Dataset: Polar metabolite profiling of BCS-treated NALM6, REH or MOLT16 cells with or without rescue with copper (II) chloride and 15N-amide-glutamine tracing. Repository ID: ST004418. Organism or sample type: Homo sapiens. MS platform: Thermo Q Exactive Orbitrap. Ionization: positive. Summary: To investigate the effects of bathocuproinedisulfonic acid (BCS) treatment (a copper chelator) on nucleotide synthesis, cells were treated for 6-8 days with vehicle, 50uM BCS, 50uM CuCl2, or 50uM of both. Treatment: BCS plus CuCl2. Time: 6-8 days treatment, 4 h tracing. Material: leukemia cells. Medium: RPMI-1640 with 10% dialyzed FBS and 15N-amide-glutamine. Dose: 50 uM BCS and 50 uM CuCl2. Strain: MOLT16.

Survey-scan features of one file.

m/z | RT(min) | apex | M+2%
197.101 | 14.59 | 1.6e6 | -
185.128 | 14.66 | 2.1e7 | -
176.117 | 14.66 | 1.3e6 | -
184.124 | 14.69 | 1.0e6 | -
118.086 | 14.74 | 1.1e6 | -
175.119 | 16.05 | 1.4e6 | -
176.103 | 17.19 | 3.3e6 | -
128.954 | 17.19 | 1.3e6 | -
163.072 | 17.47 | 1.5e6 | -
165.087 | 17.99 | 4.9e6 | -
130.958 | 18.94 | 2.5e6 | -
158.165 | 18.96 | 1.8e6 | -
128.948 | 18.98 | 3.1e6 | -
128.947 | 18.98 | 1.4e6 | -
769.805 | 19.06 | 1.6e6 | -
707.807 | 19.06 | 1.4e6 | -
128.961 | 19.06 | 1.1e6 | -
937.775 | 19.06 | 9.2e5 | -
906.773 | 19.08 | 3.9e6 | -
760.787 | 19.08 | 2.3e6 | -
727.817 | 19.08 | 2.1e6 | -
844.768 | 19.08 | 1.7e6 | -
541.820 | 19.08 | 1.1e6 | -
448.849 | 19.08 | 1.0e6 | -
875.771 | 19.08 | 1.0e6 | -
791.788 | 19.08 | 9.6e5 | -
625.785 | 19.08 | 9.3e5 | -
296.917 | 19.10 | 1.1e7 | -
716.826 | 19.10 | 6.3e6 | -
548.867 | 19.10 | 5.8e6 | 5
698.788 | 19.10 | 5.7e6 | -
526.884 | 19.10 | 5.6e6 | -
738.809 | 19.10 | 4.7e6 | -
884.789 | 19.10 | 3.3e6 | -
694.843 | 19.10 | 2.5e6 | -
685.824 | 19.10 | 2.2e6 | -
811.799 | 19.10 | 1.6e6 | -
674.832 | 19.10 | 1.6e6 | -
466.840 | 19.10 | 1.4e6 | -
358.917 | 19.10 | 1.2e6 | -
